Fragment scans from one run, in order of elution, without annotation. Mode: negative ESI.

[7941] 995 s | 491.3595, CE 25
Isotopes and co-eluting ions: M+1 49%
226.926,100 | 301.230,41 | 87.972,30 | 176.949,30 | 96.979,27

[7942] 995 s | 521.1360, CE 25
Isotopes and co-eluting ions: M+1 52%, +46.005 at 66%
479.085,100 | 461.080,51 | 301.229,47 | 231.294,43 | 288.082,35

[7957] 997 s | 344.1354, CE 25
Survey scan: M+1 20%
230.194,100 | 87.643,96 | 75.524,83 | 186.476,79 | 78.448,77 | 177.069,76 | 112.219,75 | 298.129,69 | 170.652,65

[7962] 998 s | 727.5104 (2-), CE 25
281.250,100 | 227.210,94 | 227.233,77 | 301.230,66 | 410.292,45 | 191.664,44 | 533.349,44 | 171.717,44 | 100.376,42 | 96.249,41 | 649.830,41 | 77.316,40 | 142.356,40 | 96.108,39 | 188.484,38 | 165.837,37

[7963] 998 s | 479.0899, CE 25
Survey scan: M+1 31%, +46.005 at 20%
358.976,100 | 437.042,96 | 301.206,89 | 301.244,84 | 86.022,43 | 348.854,42 | 113.988,41

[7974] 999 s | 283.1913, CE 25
283.194,100 | 239.200,19 | 265.181,13 | 221.191,10 | 240.869,10 | 239.167,9 | 264.240,8 | 121.953,8

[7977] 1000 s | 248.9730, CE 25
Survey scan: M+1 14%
248.973,100 | 112.985,6

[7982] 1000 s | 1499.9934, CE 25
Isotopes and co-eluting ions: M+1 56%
279.233,100 | 1499.973,59 | 301.244,55 | 301.207,48 | 152.995,47 | 281.248,35 | 280.238,35 | 208.838,34 | 923.704,31 | 203.941,29 | 77.045,28 | 98.137,28 | 370.108,27 | 141.127,27

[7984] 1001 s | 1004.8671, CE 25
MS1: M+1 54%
327.234,100 | 301.230,97 | 497.020,41 | 771.711,36 | 249.981,32 | 309.992,27 | 311.067,26

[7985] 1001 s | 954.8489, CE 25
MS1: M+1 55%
301.206,100 | 301.248,51 | 279.232,50 | 261.002,29 | 724.339,28 | 444.025,27 | 594.731,23 | 346.820,22

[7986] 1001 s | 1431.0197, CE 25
255.231,100 | 152.996,68 | 1102.066,64 | 170.161,62 | 168.036,62 | 110.929,58 | 198.010,57 | 216.977,55

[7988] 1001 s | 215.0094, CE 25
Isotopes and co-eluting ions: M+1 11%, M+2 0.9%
215.009,100 | 215.128,1 | 214.960,1 | 215.059,1 | 214.783,1 | 214.970,1 | 215.048,1

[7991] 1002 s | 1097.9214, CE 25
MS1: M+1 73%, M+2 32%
1037.901,100 | 753.625,45 | 283.265,24 | 168.043,20 | 781.658,17 | 255.233,16 | 301.239,11 | 78.958,8 | 949.482,7 | 874.982,7 | 1017.843,6

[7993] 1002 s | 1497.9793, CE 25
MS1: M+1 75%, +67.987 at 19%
279.233,100 | 1497.959,55 | 301.203,47 | 301.245,44 | 415.224,43 | 152.995,42 | 243.156,20 | 1313.454,17 | 306.755,16 | 365.071,16 | 613.113,16 | 327.228,16 | 154.880,14

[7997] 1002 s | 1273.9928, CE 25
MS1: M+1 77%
281.249,100 | 279.233,59 | 1273.996,37 | 255.233,18 | 1172.658,4 | 78.043,4 | 135.869,4

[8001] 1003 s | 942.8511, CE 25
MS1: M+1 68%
279.232,100 | 301.221,33 | 168.046,13 | 110.934,12 | 153.806,11

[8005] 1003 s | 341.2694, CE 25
75.008,100 | 297.243,69 | 239.042,48 | 227.137,46 | 283.265,36 | 341.270,34 | 301.211,33 | 281.089,28 | 119.034,23 | 232.228,20 | 179.055,19 | 93.947,18 | 332.163,18 | 166.106,16 | 203.929,16

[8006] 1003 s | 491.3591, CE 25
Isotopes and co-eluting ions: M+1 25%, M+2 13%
228.826,100 | 301.225,72 | 87.654,65 | 78.670,61 | 160.748,53 | 338.709,51

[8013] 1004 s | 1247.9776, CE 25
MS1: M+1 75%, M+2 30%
281.248,100 | 279.233,89 | 255.232,66 | 301.238,53 | 1247.982,48 | 301.197,29 | 338.911,14 | 115.069,12

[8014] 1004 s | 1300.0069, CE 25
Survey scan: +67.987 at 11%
279.233,100 | 281.248,76 | 1300.000,42 | 301.227,21 | 283.264,14 | 712.200,8 | 786.724,8 | 934.865,7 | 267.135,6

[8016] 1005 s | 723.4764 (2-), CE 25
279.233,100 | 415.225,21 | 301.238,20 | 152.995,14 | 301.197,12 | 283.263,8 | 483.409,8 | 284.384,7 | 369.622,6 | 1174.940,6 | 612.459,6 | 157.931,6 | 161.325,5 | 155.215,5 | 115.503,5

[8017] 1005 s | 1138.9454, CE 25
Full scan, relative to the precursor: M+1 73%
826.677,100 | 301.221,93 | 808.662,64 | 646.617,58 | 283.264,54 | 1092.934,40 | 113.023,37 | 687.449,31 | 168.059,30 | 136.849,24

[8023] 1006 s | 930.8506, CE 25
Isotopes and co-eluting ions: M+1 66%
255.233,100 | 255.263,6 | 255.203,6

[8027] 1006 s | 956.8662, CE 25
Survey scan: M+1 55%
281.248,100 | 301.229,18 | 283.263,4 | 110.941,4

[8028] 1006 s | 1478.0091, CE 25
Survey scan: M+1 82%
279.232,100 | 1478.007,53 | 152.995,50 | 415.226,41 | 281.248,24 | 78.958,21 | 307.265,14 | 404.058,13 | 1023.008,12 | 695.467,12 | 110.937,12 | 667.136,12 | 697.475,12 | 75.017,12 | 219.929,9

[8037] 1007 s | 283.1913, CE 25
283.194,100 | 265.180,19 | 221.191,11 | 231.117,10 | 187.949,8 | 126.851,7

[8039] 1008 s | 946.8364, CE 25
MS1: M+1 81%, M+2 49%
301.224,100 | 120.006,32 | 112.984,32 | 554.377,30 | 789.711,30 | 197.919,28 | 439.189,28

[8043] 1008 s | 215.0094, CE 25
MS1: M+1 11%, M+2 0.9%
215.009,100 | 214.960,1 | 215.127,1 | 214.970,1 | 214.784,1 | 215.048,1 | 215.058,1

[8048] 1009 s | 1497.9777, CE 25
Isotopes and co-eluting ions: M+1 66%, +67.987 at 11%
279.233,100 | 301.230,72 | 1497.972,46 | 152.995,39 | 415.226,30 | 274.748,15 | 169.059,15 | 78.958,14 | 232.258,14 | 840.738,13 | 608.570,13 | 191.125,13 | 267.004,13 | 497.747,13

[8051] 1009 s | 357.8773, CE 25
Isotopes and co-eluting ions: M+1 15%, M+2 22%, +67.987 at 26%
301.230,100 | 177.912,48 | 221.902,35 | 293.819,21 | 153.165,16

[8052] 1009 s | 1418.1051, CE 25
110.944,100 | 612.828,84 | 83.112,80 | 1237.361,79 | 372.777,76 | 1160.649,75 | 545.303,74 | 225.013,73 | 277.871,73 | 168.057,70 | 101.989,62

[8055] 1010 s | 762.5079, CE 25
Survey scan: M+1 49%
327.233,100 | 255.233,81 | 301.226,66 | 762.513,64 | 283.242,53 | 649.034,19 | 184.943,17

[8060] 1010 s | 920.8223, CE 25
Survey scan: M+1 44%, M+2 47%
742.609,100 | 874.724,40 | 301.239,37 | 648.109,25 | 110.937,24 | 236.057,23

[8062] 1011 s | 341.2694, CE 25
75.008,100 | 297.243,76 | 281.089,61 | 301.230,49 | 89.023,35 | 239.041,32 | 283.265,22 | 341.272,22 | 179.055,22 | 98.007,19 | 188.162,18

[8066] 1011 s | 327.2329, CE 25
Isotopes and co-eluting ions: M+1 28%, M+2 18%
283.245,100 | 229.085,72 | 75.008,59 | 229.195,48 | 269.213,47 | 80.894,40

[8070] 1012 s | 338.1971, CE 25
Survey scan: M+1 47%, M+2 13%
227.119,100 | 221.154,98 | 301.205,65 | 77.917,52 | 201.765,48

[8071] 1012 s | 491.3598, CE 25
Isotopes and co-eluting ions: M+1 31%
227.528,100 | 459.356,46 | 202.242,36 | 357.589,35

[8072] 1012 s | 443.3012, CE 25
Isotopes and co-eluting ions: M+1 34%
113.024,100 | 110.939,43 | 301.209,39 | 124.132,38 | 255.973,38

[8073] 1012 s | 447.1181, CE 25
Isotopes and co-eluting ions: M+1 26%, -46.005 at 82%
401.112,100 | 227.948,99 | 301.231,73 | 103.974,56 | 80.008,45 | 130.838,44

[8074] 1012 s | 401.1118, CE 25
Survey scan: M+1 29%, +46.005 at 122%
359.066,100 | 317.018,75 | 401.111,75 | 168.049,36 | 256.723,29 | 110.939,27 | 221.971,27

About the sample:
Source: Mus musculus
MS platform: Thermo Q Exactive Plus Orbitrap
Study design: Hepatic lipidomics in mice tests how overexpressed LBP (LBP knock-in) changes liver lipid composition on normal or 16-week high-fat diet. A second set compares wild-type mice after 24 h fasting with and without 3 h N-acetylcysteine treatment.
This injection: material: liver; method: negative mode, reversed phase C18; genotype: wild type; time: 3 h NAC; treatment: 24 h fasting then N-acetylcysteine
Study: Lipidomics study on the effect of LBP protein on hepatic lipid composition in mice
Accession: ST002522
